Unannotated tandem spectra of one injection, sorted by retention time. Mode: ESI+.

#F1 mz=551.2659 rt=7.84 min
(123.0417, 1); (137.0617, 1); (193.0837, 1); (209.0782, 1); (211.0916, 1); (223.0950, 2); (323.1537, 1); (381.1915, 1); (422.2443, 1); (423.2571, 2); (424.2580, 1); (435.2095, 2); (449.2402, 2); (450.2335, 1); (451.2588, 1); (463.2030, 1); (477.2521, 3); (478.2385, 6); (479.2475, 2); (490.2417, 3); (491.2364, 3); (495.2778, 3); (496.2813, 2); (505.2585, 1); (521.2539, 5); (522.2595, 4); (523.2708, 20); (524.2737, 7); (525.2830, 1); (533.2595, 2); (534.2335, 1); (534.2596, 2); (536.2413, 1); (549.2503, 83); (549.3572, 2); (551.2646, 100)

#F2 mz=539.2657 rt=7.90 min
(295.1514, 1); (436.2605, 1); (437.2691, 1); (451.2127, 1); (477.2658, 1); (480.2544, 3); (481.2571, 1); (495.2780, 3); (496.2778, 1); (503.2421, 1); (509.2921, 4); (510.2276, 1); (510.2931, 1); (521.2535, 1); (522.2596, 1); (524.2412, 1); (537.2875, 10); (537.3869, 1); (539.2651, 100)

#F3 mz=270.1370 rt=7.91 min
(120.0828, 5); (168.0721, 6); (188.0848, 12); (189.0927, 18); (190.1030, 15); (194.0837, 7); (195.0937, 21); (196.1003, 48); (197.1090, 8); (202.1010, 23); (203.1077, 26); (204.1146, 21); (208.1007, 5); (209.0988, 12); (210.1151, 36); (211.1227, 14); (216.0991, 10); (217.1228, 16); (218.0941, 19); (218.1309, 21); (223.1074, 6); (224.1126, 12); (225.1043, 19); (226.1141, 10); (230.0940, 24); (231.1215, 24); (232.1112, 7); (233.1152, 10); (237.1047, 10); (238.1217, 6); (240.1256, 100); (241.1286, 13); (252.1246, 16); (261.1305, 7)

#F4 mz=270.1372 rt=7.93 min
(102.0938, 6); (151.1536, 6); (183.0923, 6); (188.0822, 8); (189.0971, 15); (190.0997, 6); (195.0934, 28); (196.1003, 35); (197.0771, 6); (202.1008, 17); (203.1063, 38); (204.1163, 21); (208.1002, 6); (209.1051, 9); (210.1159, 49); (211.1207, 10); (215.1066, 6); (216.0978, 13); (217.1049, 11); (217.1238, 23); (218.0951, 18); (218.1321, 35); (219.1007, 10); (219.1257, 6); (224.1134, 9); (225.1016, 23); (230.0948, 24); (231.1214, 30); (237.1049, 12); (238.1101, 6); (240.1262, 100); (252.1257, 19); (261.1343, 5)

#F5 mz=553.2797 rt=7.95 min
(121.0995, 3); (123.0421, 4); (179.0768, 3); (181.0826, 3); (209.0838, 3); (235.1296, 4); (237.1096, 5); (253.1066, 4); (293.1324, 3); (351.1802, 4); (423.2484, 3); (435.2244, 3); (451.2094, 3); (452.2692, 3); (463.2511, 8); (464.2436, 3); (465.2242, 4); (478.2414, 4); (479.2432, 6); (481.2589, 4); (495.2524, 3); (496.2812, 3); (497.2933, 3); (523.2743, 10); (524.2534, 4); (525.2741, 8); (533.2544, 4); (534.2599, 3); (535.2714, 30); (536.2748, 16); (537.2774, 3); (550.2513, 7); (550.6293, 6); (551.2630, 72); (551.3762, 6); (553.2802, 100)

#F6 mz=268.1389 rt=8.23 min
(123.0783, 7); (123.1201, 6); (171.0888, 6); (181.0834, 6); (182.0865, 11); (187.0760, 10); (188.0862, 23); (190.1039, 15); (194.0789, 10); (195.0925, 43); (196.1038, 13); (197.1090, 16); (201.0939, 10); (202.1002, 84); (203.1106, 28); (204.1174, 23); (208.0934, 9); (209.1077, 77); (210.1149, 27); (211.1207, 14); (216.1015, 39); (217.1208, 24); (218.1278, 19); (223.1059, 32); (224.1179, 25); (225.1367, 8); (230.1128, 20); (231.1199, 10); (237.1073, 8); (238.1278, 100); (239.1290, 10); (245.1363, 9)

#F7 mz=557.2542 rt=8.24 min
(119.0870, 5); (123.0427, 13); (137.0574, 16); (149.1310, 7); (165.0566, 6); (179.1062, 5); (181.0841, 9); (195.0996, 14); (197.1182, 5); (211.0992, 5); (235.1281, 8); (237.1081, 22); (251.0920, 7); (251.1256, 6); (255.1208, 6); (267.1225, 5); (293.1717, 6); (296.1168, 7); (301.2129, 8); (302.2134, 5); (309.1268, 10); (325.1642, 8); (351.1772, 6); (365.1856, 7); (397.1990, 5); (416.3024, 5); (513.2625, 15); (514.2703, 16); (527.2943, 5); (531.2761, 6); (539.2411, 82); (540.2443, 32); (554.3840, 5); (555.2747, 10); (555.4048, 9); (557.2524, 100)

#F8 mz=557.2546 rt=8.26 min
(95.0877, 8); (121.0621, 8); (123.0431, 32); (125.0228, 11); (137.0574, 12); (139.0740, 9); (152.0792, 7); (179.0669, 7); (181.0836, 14); (193.0819, 14); (195.0994, 8); (197.0772, 8); (209.0793, 13); (237.1060, 25); (247.0948, 7); (251.1246, 12); (253.1051, 14); (255.1229, 14); (263.1252, 8); (279.1556, 7); (293.1349, 7); (295.1467, 16); (297.1335, 8); (301.2121, 47); (302.2180, 17); (311.1467, 21); (325.1639, 10); (513.2606, 26); (514.2665, 17); (539.2402, 100); (540.2444, 33); (554.2864, 8); (554.4034, 8); (555.2727, 13); (555.3954, 16); (557.2493, 87)

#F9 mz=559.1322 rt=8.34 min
(123.0417, 5); (137.0576, 7); (138.0630, 4); (181.0841, 9); (193.0857, 4); (195.0975, 7); (197.0772, 9); (209.0809, 7); (211.0965, 5); (221.1193, 4); (223.0640, 6); (223.0949, 5); (225.0472, 6); (237.1089, 8); (239.1291, 3); (251.0887, 4); (251.1269, 3); (255.1321, 4); (279.1541, 4); (281.1435, 4); (295.1561, 7); (301.2119, 21); (302.2153, 4); (309.1318, 4); (311.1485, 8); (313.1589, 4); (329.1582, 4); (339.1794, 3); (355.0680, 3); (539.2455, 10); (557.2540, 15); (557.3719, 7); (559.1313, 100)

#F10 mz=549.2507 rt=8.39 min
(123.0425, 2); (137.0564, 1); (193.0870, 1); (235.1296, 1); (237.1136, 1); (249.1097, 1); (301.1051, 1); (431.2200, 1); (433.2464, 1); (461.2719, 1); (462.2437, 1); (463.2492, 1); (475.2090, 1); (475.2336, 1); (476.2240, 1); (477.2221, 1); (477.2744, 2); (478.2715, 1); (479.2393, 1); (488.2148, 1); (489.2272, 6); (490.2379, 3); (491.2356, 1); (493.2592, 2); (494.2353, 2); (503.2418, 5); (504.2419, 2); (505.2587, 1); (506.2636, 1); (521.2504, 3); (522.2526, 1); (546.4370, 1); (547.2662, 1); (547.3905, 2); (549.2499, 100)

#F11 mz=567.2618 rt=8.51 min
(123.0443, 13); (137.0573, 13); (193.0841, 7); (197.0806, 17); (209.0783, 26); (223.0954, 7); (237.1079, 25); (251.1237, 7); (253.1069, 8); (263.1252, 6); (265.1062, 7); (267.1173, 10); (282.2809, 12); (295.1472, 11); (307.1574, 6); (310.3127, 7); (323.1506, 10); (338.2042, 7); (341.3081, 12); (342.3070, 10); (415.2367, 8); (433.2445, 13); (436.2554, 6); (489.2739, 7); (495.2723, 10); (503.2510, 11); (505.2566, 15); (506.2750, 10); (507.2884, 7); (508.2758, 6); (521.2560, 6); (523.2646, 15); (524.2744, 11); (539.2590, 7); (565.2527, 26); (567.2606, 100)

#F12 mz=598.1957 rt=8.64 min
(137.0593, 6); (181.0838, 5); (191.0714, 4); (195.0988, 3); (209.0775, 10); (225.0715, 3); (235.1300, 5); (237.1096, 6); (271.1126, 3); (293.1422, 5); (293.1699, 3); (295.1485, 3); (311.1437, 5); (353.1954, 4); (468.1324, 3); (483.1598, 4); (494.1563, 3); (496.1187, 4); (496.1644, 8); (498.1758, 8); (499.1671, 3); (550.1764, 5); (552.1991, 6); (554.2010, 3); (555.1855, 3); (568.1877, 11); (569.1703, 9); (570.2067, 11); (571.1655, 3); (571.2094, 4); (572.2039, 8); (581.1694, 3); (583.1835, 3); (595.2941, 4); (596.1829, 23); (598.1970, 100)

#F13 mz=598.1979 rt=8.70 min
(123.0405, 6); (149.0972, 8); (164.0792, 6); (181.0852, 6); (193.0873, 8); (195.0983, 9); (196.0737, 6); (209.0845, 6); (223.0977, 7); (237.1101, 18); (251.0916, 7); (265.1086, 9); (267.1203, 7); (275.1278, 6); (291.1174, 6); (293.1715, 6); (295.1499, 16); (309.1204, 6); (309.1732, 6); (311.1487, 8); (329.1554, 8); (399.2890, 7); (423.2359, 6); (468.1393, 6); (495.1239, 6); (496.1700, 10); (497.1684, 6); (542.3006, 6); (554.1920, 9); (570.1558, 6); (570.2062, 21); (571.2142, 12); (595.4274, 6); (596.3795, 7); (598.1989, 100)

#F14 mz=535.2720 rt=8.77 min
(184.8909, 3); (191.0686, 4); (193.0853, 4); (233.1207, 4); (235.1337, 3); (251.1261, 3); (295.1528, 5); (349.1709, 3); (476.2547, 5); (532.4335, 4); (533.2896, 4); (533.3247, 4); (533.3663, 6); (535.2722, 100)

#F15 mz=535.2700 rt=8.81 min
(107.0874, 4); (121.0648, 4); (123.0417, 13); (165.0945, 4); (181.0812, 5); (193.0826, 5); (197.0807, 5); (209.0757, 5); (237.1094, 10); (251.1219, 4); (255.1234, 4); (277.1388, 5); (277.1796, 4); (282.2809, 11); (293.1038, 4); (365.1527, 4); (473.3595, 3); (476.2509, 4); (492.2498, 4); (507.2758, 4); (509.2827, 4); (532.4424, 4); (533.3394, 4); (533.3932, 5); (535.2716, 100)

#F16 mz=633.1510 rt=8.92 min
(121.0630, 4); (123.0424, 16); (125.0218, 5); (137.0567, 11); (138.0643, 4); (169.0562, 4); (179.0696, 10); (181.0851, 8); (195.0991, 11); (197.0777, 6); (221.0757, 5); (223.0944, 7); (225.0712, 4); (226.0566, 4); (237.1114, 10); (251.1311, 9); (255.1166, 5); (271.1121, 7); (272.1180, 4); (309.1630, 8); (311.1470, 9); (323.1519, 5); (327.1509, 6); (327.1780, 8); (329.1575, 7); (329.2410, 7); (333.1929, 5); (355.0678, 7); (357.0676, 11); (369.1916, 6); (381.2224, 5); (630.2977, 4); (630.4700, 11); (631.3265, 7); (631.4655, 11); (633.1484, 100)

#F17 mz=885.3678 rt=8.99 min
(83.0513, 2); (91.0539, 2); (119.0865, 51); (120.0915, 3); (209.0800, 2); (313.1977, 2); (315.1119, 2); (353.1906, 2); (377.0554, 7); (439.2274, 2); (443.2205, 2); (455.0981, 7); (459.2170, 2); (495.1370, 7); (496.1320, 2); (497.2328, 2); (571.1622, 10); (611.1937, 3); (649.2117, 21); (650.2184, 6); (689.2415, 29); (690.2452, 12); (691.2495, 3); (729.2770, 5); (730.2725, 2); (767.2885, 49); (768.2092, 2); (768.2896, 29); (769.2946, 5); (807.3208, 43); (808.3236, 21); (809.3211, 4); (810.3300, 2); (883.5596, 2); (883.6204, 2); (885.3678, 100)

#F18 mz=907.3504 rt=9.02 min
(886.3697, 1); (887.3608, 1); (907.3485, 100)

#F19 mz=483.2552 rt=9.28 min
(97.0637, 28); (121.0615, 44); (123.0414, 59); (124.0476, 30); (137.0560, 42); (177.0907, 61); (179.1058, 34); (181.0846, 47); (183.0640, 29); (184.8904, 28); (195.1001, 100); (197.0813, 40); (208.1068, 26); (209.0741, 45); (209.1152, 31); (211.0941, 34); (223.0921, 39); (235.1291, 60); (237.1092, 100); (238.1133, 31); (251.1257, 28); (253.1070, 52); (269.1387, 41); (293.1411, 37); (293.1733, 31); (295.1162, 36); (295.1531, 83); (296.1573, 45); (309.1664, 25); (325.1638, 57); (423.2090, 25); (480.3575, 32); (481.2435, 43); (481.2677, 56); (483.2524, 78)

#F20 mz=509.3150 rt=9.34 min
(109.1004, 6); (121.0636, 10); (123.0425, 6); (123.0798, 7); (124.0475, 4); (138.0620, 4); (163.0763, 6); (169.0482, 6); (179.0688, 5); (181.0827, 5); (183.0672, 4); (184.8873, 7); (193.0825, 7); (195.1000, 5); (205.0866, 5); (235.1350, 6); (237.1106, 7); (242.8492, 6); (251.0886, 8); (253.1050, 4); (256.2645, 9); (265.1042, 6); (277.1451, 9); (281.1339, 4); (293.1360, 7); (293.1705, 7); (307.1514, 5); (311.1425, 5); (323.1838, 4); (335.1857, 4); (346.2107, 4); (353.1932, 7); (507.2527, 5); (507.2891, 9); (507.3275, 9); (509.3159, 100)

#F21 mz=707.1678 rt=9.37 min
(80.9503, 2); (123.0418, 6); (124.0852, 2); (137.0589, 3); (181.0889, 4); (183.0599, 3); (184.8901, 3); (195.0982, 3); (197.0873, 3); (209.0744, 3); (211.0908, 2); (223.0667, 2); (225.0504, 3); (237.1094, 3); (267.1160, 2); (285.0091, 3); (287.0046, 3); (295.1588, 3); (299.0634, 3); (300.0608, 2); (301.0598, 2); (309.1632, 3); (311.1448, 3); (323.1474, 3); (329.1547, 3); (351.1763, 2); (352.1787, 2); (355.0698, 6); (357.0646, 4); (361.0293, 2); (369.1953, 2); (415.1943, 2); (616.4385, 2); (705.3719, 6); (705.5162, 3); (707.1685, 100)

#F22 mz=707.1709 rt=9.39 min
(121.0650, 2); (123.0415, 2); (137.0574, 3); (181.0863, 4); (195.0988, 3); (197.0835, 5); (209.0783, 2); (211.0963, 2); (219.1367, 2); (235.1320, 2); (253.1040, 2); (255.1194, 2); (279.1218, 2); (295.1570, 2); (299.0614, 5); (300.0662, 2); (301.0635, 3); (312.1852, 2); (323.1536, 3); (329.1530, 3); (339.1392, 2); (343.0196, 2); (351.1754, 2); (355.0685, 5); (356.0681, 6); (357.0711, 4); (358.0716, 3); (359.0262, 3); (361.0229, 2); (362.0297, 2); (367.1715, 4); (386.1878, 3); (401.1848, 2); (705.4329, 2); (705.5020, 2); (707.1679, 100)

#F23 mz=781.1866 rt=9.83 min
(123.0412, 3); (137.0581, 2); (177.0901, 2); (181.0854, 4); (193.0855, 3); (197.0779, 6); (223.0653, 4); (223.0947, 2); (227.0490, 2); (237.1125, 3); (249.1134, 3); (251.1240, 4); (255.1181, 3); (285.0121, 5); (286.0094, 2); (287.0066, 2); (299.0642, 5); (300.0659, 4); (301.0590, 3); (309.1660, 2); (325.1609, 2); (329.1608, 2); (351.1776, 3); (355.0677, 9); (357.0695, 7); (358.0682, 4); (359.0305, 3); (361.0236, 3); (373.0948, 4); (374.0923, 3); (381.1873, 3); (397.1793, 3); (399.1995, 2); (421.2237, 3); (431.0866, 3); (781.1859, 100)

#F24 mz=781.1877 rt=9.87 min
(123.0414, 9); (137.0594, 10); (163.0731, 4); (195.0582, 5); (195.0997, 5); (197.0761, 4); (209.0774, 5); (223.0944, 4); (237.1111, 8); (239.0918, 5); (242.8450, 4); (253.1048, 6); (271.1216, 5); (281.1376, 4); (293.1440, 5); (295.1510, 5); (311.1462, 9); (337.1671, 5); (339.1836, 4); (351.1890, 6); (353.1942, 8); (355.0705, 12); (356.0749, 5); (357.0711, 14); (359.0262, 4); (383.1678, 4); (385.2151, 6); (397.1827, 4); (415.1913, 4); (423.1985, 5); (425.2152, 6); (431.0823, 5); (439.2314, 6); (779.4072, 9); (779.5718, 4); (781.1877, 100)

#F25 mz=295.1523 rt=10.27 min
(105.0629, 3); (123.0423, 27); (163.0739, 8); (179.0687, 84); (180.0718, 7); (183.0650, 4); (195.0972, 17); (196.1055, 5); (205.0857, 4); (207.0983, 6); (223.0933, 5); (235.0959, 25); (235.1302, 5); (237.1096, 100); (238.1151, 14); (293.1323, 19); (293.1757, 8); (295.1509, 19)

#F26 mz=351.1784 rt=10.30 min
(80.9503, 5); (113.0610, 4); (123.0415, 11); (137.0572, 6); (163.0719, 10); (165.0505, 9); (179.0690, 17); (179.1075, 4); (181.0837, 11); (193.0883, 18); (195.1019, 9); (209.0765, 7); (219.1024, 12); (221.1157, 8); (223.0956, 10); (233.1183, 6); (235.0948, 74); (236.0985, 6); (237.1096, 17); (239.0886, 4); (249.1379, 5); (251.1268, 4); (263.1633, 4); (265.1455, 4); (277.1456, 5); (291.1246, 7); (293.1371, 100); (294.1398, 12); (295.1520, 7); (349.1675, 18); (349.1979, 34); (351.1776, 53)

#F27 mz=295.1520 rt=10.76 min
(90.9762, 4); (123.0434, 12); (125.0214, 4); (137.0599, 4); (163.0723, 3); (179.0687, 96); (180.0721, 4); (183.0582, 3); (186.2198, 3); (195.0999, 21); (196.1040, 3); (221.1143, 5); (223.0976, 5); (235.0958, 21); (235.1341, 3); (236.0940, 3); (237.1097, 100); (238.1145, 14); (277.1481, 3); (293.1391, 10); (293.1725, 9); (295.1505, 14)

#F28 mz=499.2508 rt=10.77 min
(121.0626, 20); (123.0427, 81); (125.0217, 11); (137.0571, 33); (165.0501, 14); (179.0684, 28); (179.1043, 22); (181.0844, 50); (193.0842, 22); (195.0988, 39); (197.0778, 36); (209.0754, 30); (211.0945, 14); (223.0956, 31); (235.1301, 27); (237.1105, 100); (238.1147, 19); (239.0887, 13); (239.1271, 12); (251.0882, 11); (251.1274, 48); (253.1040, 12); (253.1381, 14); (255.1217, 32); (267.1180, 21); (279.1521, 15); (293.1388, 16); (293.1776, 12); (295.1515, 26); (309.1666, 21); (311.1439, 16); (313.1630, 16); (325.1620, 19); (367.1745, 15); (369.1883, 20); (497.2806, 34)

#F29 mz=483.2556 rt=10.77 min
(121.0633, 16); (123.0430, 57); (137.0605, 16); (139.0741, 13); (153.0525, 16); (163.0756, 13); (177.0895, 27); (179.0683, 32); (179.1056, 19); (181.0838, 42); (183.0646, 14); (193.0846, 29); (195.1009, 46); (197.0787, 31); (209.0802, 27); (209.1170, 17); (221.1140, 17); (223.0967, 15); (235.1322, 30); (237.1096, 100); (238.1149, 17); (239.0905, 12); (251.1273, 27); (253.1036, 13); (267.1233, 21); (293.1362, 17); (293.1738, 18); (295.1514, 67); (309.1706, 25); (311.1457, 14); (351.1822, 14); (353.1985, 17); (425.2418, 13); (481.2455, 33); (481.2668, 37); (483.2536, 32)

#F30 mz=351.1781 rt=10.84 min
(121.0608, 4); (123.0413, 18); (125.0228, 4); (137.0597, 4); (153.0553, 4); (163.0722, 8); (175.0333, 4); (177.0880, 5); (179.0687, 22); (179.1125, 4); (181.0840, 11); (193.0836, 15); (195.1013, 4); (203.1030, 4); (209.0803, 9); (221.1178, 6); (223.0943, 5); (233.1164, 7); (235.0941, 63); (235.1311, 6); (236.1002, 7); (237.1089, 15); (251.1251, 7); (263.1612, 7); (277.1422, 8); (279.1185, 4); (291.1203, 7); (291.1538, 14); (293.0959, 4); (293.1375, 100); (293.1807, 6); (294.1405, 15); (295.1156, 7); (295.1487, 5); (349.1931, 13); (351.1773, 55)

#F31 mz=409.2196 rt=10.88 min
(123.0433, 31); (177.0910, 14); (179.0691, 63); (179.1048, 34); (181.0845, 25); (183.0629, 12); (193.0824, 15); (195.1002, 23); (205.0895, 10); (209.0785, 18); (211.0898, 9); (221.1153, 18); (223.0959, 31); (233.1122, 11); (235.1302, 25); (237.1100, 100); (238.1103, 10); (251.0885, 11); (251.1266, 21); (277.1439, 19); (279.1549, 14); (291.1533, 15); (292.1590, 9); (293.1364, 26); (295.1536, 16); (323.1458, 9); (333.1657, 10); (349.1620, 22); (349.2035, 18); (351.1784, 28); (353.1567, 9); (353.1973, 12); (407.1982, 38); (407.2457, 25); (407.3094, 11); (409.2184, 59)

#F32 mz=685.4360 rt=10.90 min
(123.0440, 2); (137.0578, 1); (163.0735, 1); (179.0707, 1); (181.0826, 3); (183.0632, 1); (193.0857, 2); (195.1004, 3); (197.0785, 3); (209.0758, 2); (211.0928, 2); (221.1137, 1); (237.1084, 2); (253.1405, 1); (255.1221, 2); (265.1367, 1); (267.1214, 1); (293.1705, 1); (295.1141, 1); (295.1517, 2); (309.1270, 2); (311.1448, 3); (323.1475, 2); (325.1589, 3); (329.1575, 2); (337.1563, 1); (339.1464, 1); (353.1957, 1); (369.1897, 3); (381.1913, 2); (383.2071, 1); (385.1862, 1); (401.1824, 1); (683.3726, 1); (683.4293, 2); (685.4348, 100)

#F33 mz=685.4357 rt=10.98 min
(123.0429, 1); (195.0992, 1); (197.0783, 1); (237.1108, 1); (323.1508, 1); (685.4356, 100)

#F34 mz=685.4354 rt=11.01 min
(123.0419, 1); (137.0581, 1); (197.0776, 1); (237.1087, 1); (685.4354, 100)

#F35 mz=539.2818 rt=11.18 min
(123.0412, 27); (137.0560, 10); (177.0886, 9); (179.0681, 14); (181.0853, 25); (193.0854, 12); (195.1005, 18); (209.0790, 16); (221.1134, 10); (223.0970, 7); (235.0979, 7); (235.1301, 7); (237.1099, 33); (239.0891, 7); (251.1251, 14); (265.1013, 7); (267.1194, 13); (279.1237, 9); (279.1605, 7); (281.3008, 22); (282.2798, 100); (283.2838, 18); (291.1589, 7); (293.1335, 7); (295.1511, 18); (299.3065, 25); (309.1287, 7); (309.1670, 7); (311.1464, 7); (337.1593, 7); (351.1734, 7); (353.1925, 7); (365.1921, 7); (537.2589, 17); (537.3038, 14); (539.2830, 14)

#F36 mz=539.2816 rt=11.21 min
(121.0622, 3); (123.0428, 13); (137.0585, 6); (177.0886, 4); (179.0680, 4); (181.0836, 8); (193.0823, 4); (195.0990, 7); (197.0795, 4); (209.0784, 4); (221.1175, 3); (223.0937, 4); (235.0950, 3); (235.1323, 5); (237.1118, 14); (251.1266, 10); (255.1205, 3); (267.1200, 3); (279.1203, 3); (281.2968, 14); (282.2798, 100); (283.2827, 19); (284.2904, 4); (293.1364, 4); (293.1685, 3); (295.1502, 9); (299.3061, 24); (300.3098, 3); (307.1536, 4); (311.1476, 3); (351.1787, 5); (353.1947, 4); (537.2625, 6); (537.3027, 6); (537.5361, 3); (539.2804, 6)

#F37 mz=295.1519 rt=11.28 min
(90.9776, 10); (123.0418, 13); (124.0442, 3); (137.0589, 6); (158.1908, 3); (158.9644, 4); (165.0878, 4); (179.0685, 100); (180.0723, 5); (181.0855, 5); (195.0981, 13); (221.1145, 4); (226.9505, 3); (235.0959, 33); (237.1098, 95); (238.1160, 9); (293.1328, 11); (293.1729, 4); (295.1498, 16)

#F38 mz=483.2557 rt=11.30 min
(123.0417, 64); (137.0571, 16); (151.0731, 12); (163.0741, 13); (179.0690, 25); (179.1050, 17); (181.0847, 38); (193.0851, 38); (195.0997, 48); (197.0797, 21); (209.0782, 15); (211.0938, 12); (221.1154, 24); (223.0956, 26); (235.1324, 35); (237.1098, 100); (238.1140, 12); (249.1105, 12); (251.1261, 28); (253.1405, 12); (255.1208, 12); (267.1237, 12); (277.1407, 15); (279.1200, 11); (293.1369, 19); (293.1698, 13); (295.1512, 65); (296.1554, 22); (309.1685, 15); (311.1461, 19); (337.1650, 13); (351.1771, 27); (353.1540, 12); (353.1935, 14); (481.2437, 35); (481.2707, 34)

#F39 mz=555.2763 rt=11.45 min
(121.0636, 22); (123.0410, 81); (137.0570, 34); (139.0721, 18); (158.9639, 24); (164.0825, 21); (177.0875, 21); (179.0676, 44); (179.1057, 21); (181.0838, 55); (193.0837, 47); (195.0989, 36); (197.0801, 30); (205.0433, 21); (209.0779, 42); (211.0936, 24); (216.9245, 20); (221.1118, 20); (223.0945, 21); (226.9510, 29); (237.1092, 100); (251.1248, 24); (253.1045, 20); (267.1180, 25); (283.1151, 23); (295.1526, 58); (307.1551, 21); (309.1313, 19); (309.1652, 20); (311.1417, 31); (325.1611, 24); (351.1787, 24); (367.1703, 21); (552.6328, 43); (553.2793, 24); (555.2814, 23)

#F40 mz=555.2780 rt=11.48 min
(123.0416, 67); (137.0587, 53); (158.9650, 45); (165.0538, 27); (177.0895, 35); (179.0692, 20); (181.0848, 73); (193.0848, 33); (195.0992, 62); (197.0764, 44); (209.0775, 23); (211.0940, 21); (223.0938, 31); (226.9513, 21); (235.1320, 28); (237.1107, 100); (251.1286, 26); (253.1067, 26); (253.1390, 33); (255.1212, 32); (267.1204, 29); (269.1397, 19); (291.1156, 24); (293.1388, 22); (295.1530, 64); (297.1281, 23); (307.1505, 23); (309.1284, 33); (309.1671, 36); (311.1463, 50); (323.1455, 27); (351.1805, 22); (353.1932, 28); (552.6300, 43); (553.2970, 34); (555.2794, 39)

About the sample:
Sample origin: Diceros bicornis
Acquired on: maXis
Preparation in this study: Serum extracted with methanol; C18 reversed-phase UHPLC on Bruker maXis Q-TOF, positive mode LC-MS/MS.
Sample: extract: methanol; material: serum
Title: SD Zoo - Rhino serum - 2020
Accession: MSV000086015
